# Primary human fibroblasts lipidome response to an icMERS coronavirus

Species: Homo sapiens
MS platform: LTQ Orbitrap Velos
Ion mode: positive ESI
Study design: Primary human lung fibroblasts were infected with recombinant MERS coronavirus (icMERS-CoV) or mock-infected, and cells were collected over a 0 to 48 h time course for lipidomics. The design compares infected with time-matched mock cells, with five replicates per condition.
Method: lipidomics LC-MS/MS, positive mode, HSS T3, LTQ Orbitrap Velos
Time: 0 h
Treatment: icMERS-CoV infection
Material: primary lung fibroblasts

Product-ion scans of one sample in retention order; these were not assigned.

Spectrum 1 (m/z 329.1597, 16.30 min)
(187.0967; 1.00);
(209.0657; 0.16);
(213.1471; 0.21);
(217.1139; 0.17);
(251.0146; 0.49);
(252.9619; 0.64);
(268.2732; 1.00);
(269.2115; 0.92);
(273.1103; 0.68);
(311.2386; 0.64)

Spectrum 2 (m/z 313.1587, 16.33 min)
(91.0645; 0.20);
(149.0478; 0.14);
(191.1622; 0.03);
(207.2281; 0.06);
(217.1083; 0.86);
(235.1222; 0.32);
(281.2930; 0.05);
(284.3396; 0.13);
(295.2050; 1.00);
(296.1517; 0.03)

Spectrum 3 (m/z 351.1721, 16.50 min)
(109.0511; 0.08);
(123.0068; 0.07);
(137.1238; 0.07);
(149.0982; 0.07);
(205.2216; 0.06);
(229.2437; 0.10);
(265.2025; 0.07);
(295.2595; 0.12);
(315.3344; 0.08);
(333.3161; 1.00)

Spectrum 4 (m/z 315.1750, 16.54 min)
(117.0059; 1.00);
(121.0239; 0.03);
(193.0826; 0.15);
(195.0564; 0.06);
(219.0673; 0.03);
(297.1347; 0.13)

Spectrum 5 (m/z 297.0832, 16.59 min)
(109.0023; 0.06);
(119.0463; 0.07);
(179.1277; 0.11);
(193.0561; 0.30);
(219.0751; 0.71);
(233.2453; 0.09);
(251.1850; 0.09);
(261.2795; 0.20);
(279.1891; 0.94);
(281.0167; 1.00)

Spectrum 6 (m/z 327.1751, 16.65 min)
(70.0562; 0.10);
(133.0733; 0.06);
(169.0859; 1.00);
(205.0726; 0.14);
(207.0846; 0.73);
(214.2139; 0.15);
(225.1573; 0.07);
(250.9834; 0.28);
(267.2181; 0.09);
(309.2267; 0.30)

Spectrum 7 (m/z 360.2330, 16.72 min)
(109.1410; 0.12);
(244.1805; 0.11);
(275.0677; 0.13);
(299.3160; 0.20);
(300.2878; 0.35);
(318.3144; 0.10);
(325.2666; 0.12);
(342.3691; 1.00);
(343.3376; 0.09);
(344.2712; 0.11)

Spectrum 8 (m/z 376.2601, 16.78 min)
(255.3169; 0.23);
(256.3201; 0.54);
(288.3552; 0.29);
(295.2306; 0.25);
(298.2956; 0.24);
(303.2641; 0.24);
(331.4057; 0.30);
(341.3062; 0.20);
(359.4297; 1.00);
(367.3452; 0.27)

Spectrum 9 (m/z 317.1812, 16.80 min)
(117.0231; 0.99);
(118.0166; 1.00);
(119.0161; 0.28);
(193.1594; 0.07);
(194.1558; 0.12);
(195.1561; 0.20);
(257.1948; 0.08);
(261.1362; 0.12);
(271.2891; 0.14);
(299.3092; 0.44)

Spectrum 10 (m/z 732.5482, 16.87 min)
(97.1011; 0.04);
(117.0905; 0.12);
(133.0859; 0.96);
(135.1013; 0.07);
(177.1121; 0.28);
(184.0734; 1.00);
(221.1370; 0.05);
(257.2485; 0.08);
(576.2760; 0.04);
(732.5587; 0.06)

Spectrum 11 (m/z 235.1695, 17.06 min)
(113.0403; 0.16);
(118.0607; 1.00);
(135.1151; 0.34);
(139.1633; 0.10);
(147.1804; 0.08);
(161.0629; 0.08);
(165.1697; 0.24);
(177.1636; 0.09);
(178.1087; 0.10);
(179.1678; 0.44)

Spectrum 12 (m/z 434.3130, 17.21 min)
(295.2865; 0.13);
(313.3530; 0.13);
(322.8639; 0.14);
(374.9655; 0.11);
(376.3420; 0.43);
(389.3640; 0.16);
(392.1604; 0.21);
(399.2549; 0.21);
(416.4117; 1.00);
(417.3936; 0.30)

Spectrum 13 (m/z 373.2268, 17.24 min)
(145.8157; 0.27);
(149.0582; 0.37);
(187.0992; 0.30);
(198.8186; 0.23);
(202.8087; 0.23);
(283.2625; 0.36);
(284.2641; 0.46);
(356.2594; 1.00)

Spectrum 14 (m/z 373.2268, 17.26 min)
(271.2451; 0.13);
(283.2897; 0.11);
(284.2892; 0.17);
(295.2966; 0.13);
(313.2093; 0.41);
(317.3681; 0.18);
(338.3774; 0.12);
(355.4325; 1.00);
(356.3363; 0.26);
(357.1640; 0.23)

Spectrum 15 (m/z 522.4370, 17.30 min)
(145.0701; 0.23);
(217.1912; 0.05);
(289.2225; 0.25);
(361.3490; 0.08);
(433.4284; 0.09);
(503.8058; 0.04);
(504.7265; 0.19);
(505.5050; 1.00)

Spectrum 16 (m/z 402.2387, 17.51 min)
(231.0037; 0.11);
(246.2466; 0.11);
(283.2789; 0.79);
(317.1466; 0.17);
(318.1264; 1.00);
(339.0258; 0.31);
(357.2834; 0.28);
(374.4400; 0.17);
(384.2885; 0.85);
(385.2713; 0.85)

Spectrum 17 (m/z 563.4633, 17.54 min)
(344.3589; 0.25);
(394.3882; 0.21);
(451.6520; 0.27);
(475.1415; 0.24);
(519.5870; 0.36);
(521.3211; 0.32);
(545.3836; 1.00);
(546.6375; 0.78);
(551.8287; 0.78);
(554.8478; 0.42)

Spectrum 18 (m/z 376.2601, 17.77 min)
(239.3010; 0.22);
(293.3103; 0.33);
(316.3117; 0.28);
(331.4130; 0.37);
(334.3046; 0.21);
(341.3791; 0.27);
(346.0327; 0.19);
(357.7162; 0.22);
(358.3998; 1.00);
(359.1584; 0.58)

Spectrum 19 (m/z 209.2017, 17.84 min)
(81.0961; 0.09);
(100.1351; 0.07);
(107.0367; 0.09);
(123.1296; 0.22);
(150.0796; 0.13);
(150.9342; 0.08);
(191.1645; 1.00)

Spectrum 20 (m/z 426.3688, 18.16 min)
(221.1170; 0.05);
(273.2556; 0.04);
(366.2385; 0.10);
(368.4538; 0.07);
(381.3229; 0.06);
(391.3975; 0.06);
(408.3524; 0.42);
(409.3897; 1.00);
(417.8383; 0.22);
(418.5043; 0.05)

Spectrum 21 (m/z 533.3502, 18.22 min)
(331.2313; 0.21);
(403.4242; 0.19);
(413.3958; 0.49);
(435.4030; 0.19);
(473.3726; 0.37);
(475.3738; 0.48);
(515.3799; 1.00);
(516.2308; 0.36);
(522.5677; 0.20);
(525.1207; 0.97)

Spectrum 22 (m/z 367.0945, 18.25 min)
(140.1385; 0.05);
(245.2624; 0.05);
(307.2095; 0.13);
(309.0632; 0.56);
(311.2460; 0.08);
(321.3117; 0.11);
(325.2403; 0.04);
(339.3865; 0.10);
(340.1261; 0.13);
(349.3056; 1.00)

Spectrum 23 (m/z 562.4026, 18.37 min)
(383.3258; 0.17);
(460.7352; 0.25);
(477.5300; 0.22);
(502.2565; 0.36);
(503.9133; 0.15);
(519.6846; 0.17);
(527.4924; 0.17);
(530.2601; 0.17);
(544.3907; 0.73);
(545.5233; 1.00)

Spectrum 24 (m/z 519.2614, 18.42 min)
(445.4103; 0.10);
(459.3402; 0.66);
(460.3346; 1.00);
(461.4951; 0.29);
(462.5409; 0.09);
(463.3435; 0.11);
(474.5259; 0.10);
(483.5538; 0.09);
(501.4901; 0.52);
(502.5633; 0.19)

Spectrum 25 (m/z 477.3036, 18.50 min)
(364.2140; 0.07);
(365.2630; 0.12);
(419.4480; 0.07);
(420.3437; 0.31);
(421.3138; 1.00);
(459.4231; 0.02)

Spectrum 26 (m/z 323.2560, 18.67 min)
(97.0251; 0.13);
(123.0966; 0.10);
(151.1188; 0.06);
(191.1131; 0.07);
(249.1552; 0.10);
(263.1531; 0.11);
(268.1698; 0.12);
(287.2864; 0.19);
(295.2880; 0.06);
(305.2325; 1.00)

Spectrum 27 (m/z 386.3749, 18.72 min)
(200.9020; 0.31);
(204.7696; 0.27);
(283.2638; 1.00);
(328.3200; 0.93);
(331.2388; 0.35);
(370.2752; 0.48);
(386.3774; 0.28)

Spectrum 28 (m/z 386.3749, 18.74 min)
(211.1267; 0.03);
(274.1505; 0.03);
(323.3517; 0.04);
(326.3445; 0.04);
(328.3904; 1.00);
(341.3985; 0.11);
(351.3170; 0.03);
(359.3139; 0.02);
(368.3426; 0.19);
(369.3519; 0.16)

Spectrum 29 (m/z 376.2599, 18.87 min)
(206.2559; 0.11);
(219.2190; 0.08);
(225.1815; 0.08);
(293.2758; 0.11);
(313.0748; 0.10);
(315.3884; 0.10);
(331.3459; 0.15);
(340.3045; 0.22);
(358.4228; 1.00);
(359.3766; 0.34)

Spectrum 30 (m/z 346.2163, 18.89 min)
(151.0683; 0.03);
(170.1131; 0.10);
(193.0901; 0.04);
(207.2175; 1.00);
(233.2048; 0.07);
(301.3395; 0.03);
(311.2761; 0.76);
(313.2863; 0.04);
(328.4050; 0.59);
(329.3491; 0.11)

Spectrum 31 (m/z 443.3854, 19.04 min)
(225.0597; 0.19);
(299.2690; 0.18);
(324.3355; 0.31);
(383.2884; 0.27);
(385.2535; 0.41);
(397.4299; 0.26);
(398.2561; 0.18);
(415.4855; 0.26);
(425.3149; 1.00);
(426.3356; 0.30)

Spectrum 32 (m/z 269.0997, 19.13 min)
(111.0705; 0.07);
(123.0267; 0.11);
(135.1077; 0.12);
(137.0516; 0.13);
(148.9969; 0.13);
(177.1946; 0.07);
(209.2335; 0.13);
(233.2007; 0.52);
(237.2563; 0.08);
(251.1867; 1.00)

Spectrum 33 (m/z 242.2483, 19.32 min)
(71.0154; 0.08);
(143.0457; 0.11);
(146.0097; 0.08);
(153.0854; 0.14);
(154.2010; 0.14);
(187.0786; 0.14);
(196.1993; 0.13);
(215.1226; 0.08);
(224.1202; 1.00);
(225.2023; 0.61)

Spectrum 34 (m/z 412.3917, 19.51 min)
(289.1485; 0.14);
(349.3453; 0.19);
(352.3294; 0.18);
(365.3563; 0.15);
(367.3927; 0.49);
(369.3830; 0.20);
(376.2398; 0.14);
(380.3085; 0.15);
(394.2960; 1.00);
(395.3566; 0.56)

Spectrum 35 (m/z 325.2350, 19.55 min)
(123.0012; 0.05);
(167.1296; 0.05);
(253.2194; 0.07);
(265.2747; 0.08);
(267.2704; 0.16);
(269.2454; 0.06);
(279.2427; 0.05);
(289.2895; 0.21);
(307.2264; 1.00);
(308.3470; 0.07)

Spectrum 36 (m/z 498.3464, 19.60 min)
(104.1286; 0.02);
(184.1046; 0.12);
(185.0574; 0.07);
(186.1493; 0.06);
(437.3622; 0.20);
(438.4890; 0.03);
(453.3759; 0.03);
(478.5235; 0.04);
(480.4114; 1.00);
(481.4667; 0.18)

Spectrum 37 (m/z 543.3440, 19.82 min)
(437.4652; 0.16);
(483.3817; 0.21);
(484.5729; 0.10);
(485.4711; 0.41);
(499.3029; 0.12);
(508.5071; 0.22);
(525.3801; 0.41);
(526.4600; 0.79);
(534.9088; 1.00);
(535.5557; 0.54)

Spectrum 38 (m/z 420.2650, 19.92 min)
(218.1520; 0.10);
(343.2609; 0.12);
(361.4142; 0.11);
(363.0907; 0.10);
(364.3600; 0.10);
(375.3887; 0.24);
(388.3989; 0.30);
(402.3633; 1.00);
(403.2844; 0.29);
(411.3294; 0.16)

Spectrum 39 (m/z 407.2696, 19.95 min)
(133.0863; 1.00);
(135.0813; 0.40);
(149.0591; 0.61);
(149.0963; 0.35);
(285.1859; 0.59);
(291.2289; 0.73);
(300.2593; 0.36);
(327.9582; 0.39);
(351.2058; 0.45);
(365.3417; 0.43)

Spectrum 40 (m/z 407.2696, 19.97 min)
(239.2455; 0.14);
(257.2365; 0.07);
(285.3293; 0.08);
(347.3011; 0.18);
(351.2899; 0.16);
(361.3291; 0.07);
(365.4289; 0.08);
(371.3288; 0.12);
(389.4590; 1.00);
(390.4021; 0.10)

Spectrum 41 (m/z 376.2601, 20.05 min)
(233.1741; 0.23);
(261.9375; 0.14);
(271.3322; 0.18);
(291.1191; 0.13);
(313.2401; 0.20);
(331.0641; 0.36);
(335.2593; 0.15);
(348.3384; 0.31);
(358.3011; 1.00);
(359.2742; 0.70)

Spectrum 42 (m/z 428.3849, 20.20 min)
(220.1566; 0.22);
(270.3335; 0.47);
(319.0365; 0.29);
(341.0720; 0.76);
(359.1988; 0.42);
(365.4207; 0.42);
(368.4048; 0.21);
(383.4658; 0.79);
(410.4082; 0.80);
(411.4516; 1.00)

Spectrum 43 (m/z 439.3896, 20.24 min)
(239.1599; 0.17);
(240.1958; 0.10);
(281.1869; 0.06);
(295.1862; 0.05);
(379.4108; 0.11);
(381.4030; 0.09);
(383.2290; 0.14);
(395.7693; 0.05);
(421.3595; 0.60);
(422.3833; 1.00)

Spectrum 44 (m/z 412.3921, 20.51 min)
(128.9538; 0.27);
(130.0872; 0.27);
(148.0931; 0.24);
(242.0952; 1.00);
(290.6866; 0.23);
(301.1094; 0.48);
(301.1378; 0.40);
(328.0818; 0.86);
(352.3104; 0.29);
(370.1233; 0.30)

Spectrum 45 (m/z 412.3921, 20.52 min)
(327.0141; 0.09);
(335.2624; 0.09);
(348.4110; 0.12);
(349.3842; 0.17);
(352.3491; 0.41);
(353.3484; 0.19);
(367.4226; 0.37);
(370.1793; 0.19);
(394.4203; 0.76);
(395.3191; 1.00)

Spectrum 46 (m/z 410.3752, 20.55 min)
(95.0099; 0.02);
(107.1027; 0.02);
(130.0861; 0.16);
(140.1437; 0.03);
(148.0969; 0.32);
(164.1311; 0.03);
(307.2660; 0.04);
(350.3055; 1.00);
(392.3152; 0.06);
(408.3829; 0.03)

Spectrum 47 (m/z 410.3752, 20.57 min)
(148.0882; 0.04);
(282.3337; 0.03);
(289.2594; 0.04);
(350.3628; 1.00);
(352.3997; 0.15);
(368.3911; 0.03);
(369.2325; 0.06);
(374.8778; 0.04);
(392.3824; 0.24);
(393.3786; 0.16)

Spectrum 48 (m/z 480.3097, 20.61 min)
(339.3811; 0.39);
(419.3538; 0.04);
(462.3771; 1.00);
(463.4465; 0.18)

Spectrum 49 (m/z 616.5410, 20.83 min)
(140.0282; 0.03);
(364.3205; 0.03);
(460.6784; 0.02);
(475.4473; 0.07);
(476.4735; 0.27);
(477.4674; 0.09);
(502.4423; 0.34);
(503.4814; 1.00);
(504.4931; 0.39);
(600.6265; 0.04)

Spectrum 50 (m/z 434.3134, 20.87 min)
(322.9940; 0.18);
(349.1630; 0.19);
(374.2885; 0.36);
(375.3905; 0.31);
(376.3661; 0.30);
(399.2840; 0.23);
(416.4857; 0.64);
(417.3758; 0.60);
(418.1035; 0.18);
(425.3080; 1.00)

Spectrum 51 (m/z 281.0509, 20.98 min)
(98.0933; 0.06);
(123.0715; 0.05);
(135.1282; 0.04);
(156.1466; 0.04);
(207.1971; 0.05);
(225.2437; 0.06);
(235.2863; 0.07);
(245.2928; 0.33);
(263.2447; 1.00);
(264.2392; 0.48)

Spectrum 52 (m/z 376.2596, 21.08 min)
(165.1974; 0.09);
(247.1481; 0.43);
(290.2149; 0.09);
(291.0445; 0.10);
(293.1836; 0.21);
(316.2113; 0.08);
(320.2081; 0.08);
(335.2935; 0.08);
(358.3585; 1.00);
(359.3263; 0.42)

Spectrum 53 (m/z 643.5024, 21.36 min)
(377.2543; 0.04);
(378.2617; 0.01);
(445.3158; 0.21);
(475.3137; 0.03);
(489.3787; 0.09);
(501.3811; 0.02);
(531.3762; 0.37);
(557.4404; 0.12);
(571.4519; 0.01);
(643.5019; 1.00)

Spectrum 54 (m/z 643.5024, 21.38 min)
(378.2767; 0.05);
(445.3759; 0.15);
(475.4181; 0.07);
(489.5379; 0.03);
(501.5399; 0.04);
(531.4885; 1.00);
(557.5247; 0.17)

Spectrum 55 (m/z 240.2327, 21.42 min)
(139.1352; 0.18);
(140.0967; 0.14);
(169.0951; 0.13);
(181.2211; 1.00);
(195.1354; 0.26);
(205.0567; 0.09);
(206.1906; 0.16);
(207.2132; 0.41);
(222.2436; 0.51);
(223.2583; 0.73)

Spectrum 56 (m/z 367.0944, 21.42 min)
(95.0852; 0.60);
(100.0598; 0.33);
(109.1013; 0.94);
(121.1008; 0.41);
(123.1166; 0.74);
(135.0808; 0.41);
(149.0603; 0.41);
(163.1114; 0.67);
(169.1538; 0.32);
(349.3104; 1.00)

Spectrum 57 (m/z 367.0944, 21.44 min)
(154.9861; 0.10);
(237.0342; 0.07);
(245.2699; 0.12);
(307.3507; 0.11);
(309.1973; 0.51);
(311.2097; 0.08);
(321.2764; 0.07);
(331.3802; 0.08);
(340.1569; 0.11);
(349.3448; 1.00)

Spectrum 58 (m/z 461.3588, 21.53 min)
(140.1434; 0.10);
(149.0602; 0.07);
(173.0882; 0.06);
(176.9933; 0.12);
(348.2880; 0.17);
(374.2390; 0.07);
(382.4286; 0.06);
(417.2360; 0.16);
(418.2416; 0.66);
(461.3646; 1.00)

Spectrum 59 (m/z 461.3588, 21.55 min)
(321.3279; 0.11);
(349.4336; 0.18);
(374.3582; 0.46);
(387.3779; 0.13);
(398.4256; 0.10);
(401.3358; 0.26);
(405.3851; 0.30);
(418.3739; 0.62);
(419.1885; 0.11);
(443.4561; 1.00)

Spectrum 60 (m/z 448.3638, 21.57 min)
(171.0775; 1.00);
(290.3616; 0.05);
(308.2668; 0.07);
(371.2257; 0.26);
(389.3383; 0.04);
(403.2775; 0.61);
(404.2364; 0.05);
(430.3929; 0.24);
(431.4128; 0.17);
(432.2043; 0.07)

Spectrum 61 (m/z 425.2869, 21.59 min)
(226.2579; 0.07);
(293.2741; 0.13);
(296.1316; 0.08);
(351.3130; 0.25);
(365.2992; 0.36);
(367.3113; 0.07);
(381.2964; 0.08);
(383.2428; 0.08);
(407.4175; 0.72);
(408.3482; 1.00)

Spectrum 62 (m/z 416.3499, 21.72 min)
(297.2739; 0.25);
(316.9254; 0.20);
(353.3692; 0.21);
(361.2581; 0.56);
(371.3699; 0.62);
(388.3721; 0.22);
(397.4572; 0.22);
(398.4267; 1.00);
(399.2523; 0.89);
(407.8310; 0.22)

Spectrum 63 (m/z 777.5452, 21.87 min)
(221.2301; 0.22);
(311.3397; 0.29);
(341.9581; 0.58);
(357.4125; 0.27);
(363.9656; 0.42);
(592.7104; 0.53);
(657.0516; 0.44);
(725.4139; 0.24);
(747.4726; 0.35);
(769.3588; 1.00)

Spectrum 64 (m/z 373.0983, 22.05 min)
(125.0587; 0.22);
(128.9531; 0.30);
(149.0602; 0.77);
(191.1784; 0.32);
(203.9978; 0.22);
(283.2635; 0.64);
(287.0095; 0.40);
(355.2631; 0.43);
(357.0676; 1.00)

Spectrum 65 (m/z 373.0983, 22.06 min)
(106.1261; 0.09);
(149.0433; 0.15);
(283.2560; 0.12);
(313.2648; 0.08);
(327.2989; 0.09);
(328.2609; 0.30);
(337.2608; 0.09);
(355.2401; 0.56);
(356.2677; 0.36);
(357.1041; 1.00)

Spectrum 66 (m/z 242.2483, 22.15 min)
(94.9363; 0.12);
(109.1003; 0.14);
(159.0021; 0.13);
(180.1087; 0.08);
(182.2065; 0.13);
(187.0942; 0.14);
(201.0459; 0.09);
(214.0708; 0.16);
(224.1090; 1.00);
(225.1981; 0.62)

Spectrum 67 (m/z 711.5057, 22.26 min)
(221.0913; 0.14);
(313.3700; 0.21);
(341.9258; 0.12);
(357.3200; 0.11);
(363.8630; 0.14);
(591.0856; 0.57);
(659.2314; 0.13);
(694.7065; 0.17);
(703.0706; 1.00);
(703.7674; 0.18)

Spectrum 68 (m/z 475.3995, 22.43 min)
(209.1003; 0.03);
(321.2706; 0.22);
(363.3184; 1.00);
(364.3383; 0.06);
(403.4258; 0.08);
(419.2211; 0.05);
(457.4388; 0.04);
(460.4300; 0.16);
(461.4693; 0.05);
(475.4035; 0.05)

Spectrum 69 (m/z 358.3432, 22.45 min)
(99.8571; 0.26);
(110.9225; 0.28);
(128.9536; 0.41);
(151.9543; 0.28);
(172.1689; 0.27);
(238.2585; 0.26);
(297.2991; 1.00);
(302.1848; 0.47);
(303.0769; 0.60);
(304.9270; 0.30)

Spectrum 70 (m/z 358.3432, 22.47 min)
(156.2036; 0.11);
(181.1023; 0.21);
(186.1935; 0.12);
(262.2730; 0.26);
(269.2821; 0.21);
(284.1259; 0.11);
(302.2231; 0.31);
(317.1363; 0.11);
(340.3627; 1.00);
(341.3171; 0.44)

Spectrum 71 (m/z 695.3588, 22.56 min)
(519.7104; 0.33);
(575.5839; 0.71);
(610.3735; 0.40);
(617.6328; 0.36);
(618.6713; 0.39);
(635.4471; 0.50);
(637.7076; 0.61);
(648.8231; 0.33);
(677.7393; 0.41);
(678.6645; 1.00)

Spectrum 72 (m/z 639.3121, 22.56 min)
(337.0244; 0.03);
(393.0866; 0.04);
(394.0901; 0.08);
(395.0923; 0.06);
(471.1234; 0.03);
(526.1844; 0.15);
(527.1867; 0.31);
(582.2463; 0.23);
(583.2491; 1.00);
(639.3120; 0.15)

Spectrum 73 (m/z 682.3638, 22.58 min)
(393.0865; 0.04);
(525.1807; 0.17);
(581.2429; 1.00);
(637.3058; 0.53)

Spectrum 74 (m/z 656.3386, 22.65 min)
(151.8569; 0.06);
(292.2018; 0.27);
(293.2062; 0.20);
(342.7752; 0.06);
(376.2596; 0.72);
(377.2628; 1.00);
(485.2880; 0.10);
(527.3745; 0.10);
(611.4248; 0.54);
(625.1057; 0.06)

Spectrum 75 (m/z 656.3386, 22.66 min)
(301.3031; 0.02);
(610.9561; 0.12);
(611.5896; 0.55);
(637.4653; 0.05);
(639.3707; 1.00);
(640.3408; 0.03)

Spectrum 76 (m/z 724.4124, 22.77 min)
(533.2332; 0.61);
(599.4775; 0.67);
(647.7294; 0.42);
(664.5312; 0.64);
(670.2189; 1.00);
(675.5807; 0.50);
(688.9796; 0.60);
(690.7133; 0.98);
(706.5438; 0.76);
(715.8999; 0.44)

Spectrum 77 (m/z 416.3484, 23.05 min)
(283.3139; 1.00);
(297.3381; 0.18);
(327.3442; 0.10);
(353.3908; 0.23);
(356.2784; 0.14);
(361.3268; 0.09);
(371.3884; 0.32);
(381.2851; 0.09);
(398.3059; 0.70);
(399.3326; 0.36)

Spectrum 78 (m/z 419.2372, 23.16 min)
(116.9931; 0.38);
(181.1306; 0.02);
(193.0323; 0.20);
(219.1269; 0.08);
(221.0654; 0.54);
(297.1578; 1.00);
(323.2052; 0.03);
(345.2151; 0.02);
(363.1415; 0.07);
(401.3853; 0.15)

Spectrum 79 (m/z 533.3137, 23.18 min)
(128.9536; 0.65);
(144.9332; 0.43);
(183.1240; 0.42);
(225.1935; 0.42);
(232.7377; 0.44);
(312.2994; 0.67);
(329.2686; 0.43);
(378.3035; 0.77);
(420.3039; 1.00);
(421.3078; 0.67)

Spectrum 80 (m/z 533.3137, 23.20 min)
(405.3782; 0.17);
(420.3945; 0.29);
(460.5185; 0.21);
(472.5497; 0.14);
(473.4622; 0.46);
(474.5595; 0.13);
(514.5181; 0.16);
(515.5824; 1.00);
(516.5652; 0.29);
(525.5602; 0.20)

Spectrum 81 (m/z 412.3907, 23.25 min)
(109.1017; 0.28);
(205.1951; 0.24);
(222.0840; 0.40);
(222.9216; 0.31);
(294.2307; 0.24);
(301.1396; 0.41);
(376.3191; 1.00);
(393.3885; 0.30);
(394.3594; 0.57);
(412.3928; 0.57)

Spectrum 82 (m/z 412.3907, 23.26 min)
(252.0549; 0.06);
(255.1950; 0.07);
(311.9002; 0.06);
(352.3508; 0.18);
(354.3377; 0.11);
(367.2249; 0.10);
(376.2859; 0.24);
(377.3693; 0.12);
(394.3243; 1.00);
(395.3890; 0.60)

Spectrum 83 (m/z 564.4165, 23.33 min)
(424.4040; 0.03);
(480.4385; 1.00);
(481.5280; 0.11);
(508.4592; 0.43);
(509.5413; 0.06);
(546.5767; 0.06);
(547.4816; 0.06)

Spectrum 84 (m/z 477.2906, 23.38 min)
(102.1276; 1.00);
(128.9528; 0.08);
(204.0413; 0.05);
(241.2206; 0.05);
(243.0577; 0.05);
(250.2909; 0.04);
(322.2744; 0.06);
(364.2804; 0.13);
(373.3175; 0.05);
(409.8105; 0.04)

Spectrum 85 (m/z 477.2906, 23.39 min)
(357.3274; 0.07);
(417.1140; 0.24);
(419.3205; 0.09);
(420.4232; 0.07);
(421.2612; 0.25);
(432.4315; 0.16);
(441.3949; 0.07);
(459.4528; 1.00);
(460.3427; 0.24);
(468.8997; 0.09)

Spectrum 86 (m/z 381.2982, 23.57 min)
(112.9538; 0.16);
(126.9902; 0.12);
(259.0715; 0.04);
(277.2588; 0.16);
(291.3081; 0.08);
(293.1512; 0.05);
(325.3217; 0.04);
(345.3501; 0.10);
(363.3923; 1.00);
(364.3550; 0.04)

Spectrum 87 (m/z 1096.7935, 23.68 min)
(313.3598; 0.06);
(397.2424; 0.08);
(441.3002; 0.07);
(665.7479; 0.07);
(710.0109; 0.06);
(855.6675; 0.10);
(1004.0872; 0.08);
(1012.3686; 0.05);
(1079.2897; 0.15);
(1079.9081; 1.00)

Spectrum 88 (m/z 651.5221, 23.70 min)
(184.0113; 0.21);
(510.5719; 0.05);
(513.4526; 0.07);
(531.2991; 0.05);
(564.4615; 1.00);
(566.4758; 0.10);
(591.3350; 0.07);
(633.4373; 0.17);
(634.7705; 0.06);
(643.0894; 0.08)

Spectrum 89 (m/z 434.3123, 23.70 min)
(98.9841; 0.23);
(125.0007; 0.06);
(192.0295; 0.37);
(210.9523; 0.06);
(280.3005; 0.09);
(352.3207; 1.00);
(352.9289; 0.06);
(376.2594; 0.14);
(376.3224; 0.08);
(378.2299; 0.06)

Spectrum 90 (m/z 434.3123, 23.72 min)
(192.0566; 1.00);
(304.1557; 0.57);
(322.9669; 0.09);
(352.4030; 0.50);
(371.3903; 0.09);
(374.3579; 0.17);
(376.4226; 0.29);
(399.3617; 0.39);
(416.3949; 0.44);
(417.4242; 0.24)

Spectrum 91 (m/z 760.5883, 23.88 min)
(184.0054; 1.00);
(265.2190; 0.03);
(504.4158; 0.04);
(505.1813; 0.04);
(575.6476; 0.12);
(606.7184; 0.05);
(648.8469; 0.02);
(717.4787; 0.03);
(742.5746; 0.03);
(743.7059; 0.11)

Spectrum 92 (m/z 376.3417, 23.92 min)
(82.9431; 0.12);
(85.0916; 0.05);
(95.0596; 0.05);
(110.9930; 0.05);
(112.9663; 0.36);
(130.9487; 1.00);
(163.0973; 0.04);
(191.1224; 0.09);
(358.3656; 0.09);
(359.2666; 0.04)

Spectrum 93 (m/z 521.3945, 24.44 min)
(283.2477; 0.28);
(461.4786; 0.55);
(463.4633; 0.17);
(465.4464; 0.15);
(476.4104; 0.13);
(485.3254; 0.26);
(503.4042; 1.00);
(504.3453; 0.88);
(512.7640; 0.19);
(513.4199; 0.12)

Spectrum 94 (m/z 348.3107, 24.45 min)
(102.9321; 0.64);
(119.0717; 0.55);
(133.0860; 1.00);
(146.8977; 0.62);
(147.1173; 0.64);
(195.0951; 0.75);
(203.0189; 0.55);
(209.0124; 0.72)

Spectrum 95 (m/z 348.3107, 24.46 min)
(123.1413; 0.09);
(132.9973; 0.11);
(151.0215; 1.00);
(152.1188; 0.27);
(251.0469; 0.07);
(263.2572; 0.05);
(288.3159; 0.12);
(318.0921; 0.10);
(330.4043; 0.36);
(331.3604; 0.28)

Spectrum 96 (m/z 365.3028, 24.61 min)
(151.0305; 0.11);
(207.2379; 0.08);
(243.2776; 0.10);
(253.2723; 0.15);
(307.2511; 0.15);
(309.3155; 0.07);
(319.2871; 0.07);
(329.3825; 0.11);
(347.4200; 1.00);
(348.4142; 0.13)

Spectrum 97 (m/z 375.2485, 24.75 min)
(118.0964; 0.05);
(136.8998; 0.13);
(193.1357; 0.05);
(245.1998; 0.04);
(301.2169; 1.00);
(302.1697; 0.06);
(319.3116; 0.05);
(356.7479; 0.04);
(357.4023; 0.36);
(358.3466; 0.05)

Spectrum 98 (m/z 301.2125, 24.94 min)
(135.0819; 0.19);
(205.1686; 0.13);
(227.2043; 0.52);
(241.2119; 0.18);
(255.2932; 0.66);
(257.3030; 0.28);
(259.1859; 0.35);
(269.3196; 0.21);
(283.2843; 1.00);
(284.2393; 0.41)

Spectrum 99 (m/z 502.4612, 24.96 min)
(140.0283; 0.08);
(363.4308; 0.62);
(377.1785; 0.06);
(389.4087; 0.09);
(390.3690; 1.00);
(391.3170; 0.10);
(417.1773; 0.03);
(457.5069; 0.05);
(484.4355; 0.19);
(485.4625; 0.22)

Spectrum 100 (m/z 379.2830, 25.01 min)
(171.1309; 0.04);
(250.0809; 0.11);
(267.3179; 0.05);
(319.2862; 0.31);
(323.3394; 0.12);
(334.4094; 0.66);
(343.3892; 0.09);
(351.3709; 0.07);
(361.3678; 1.00);
(362.3243; 0.18)
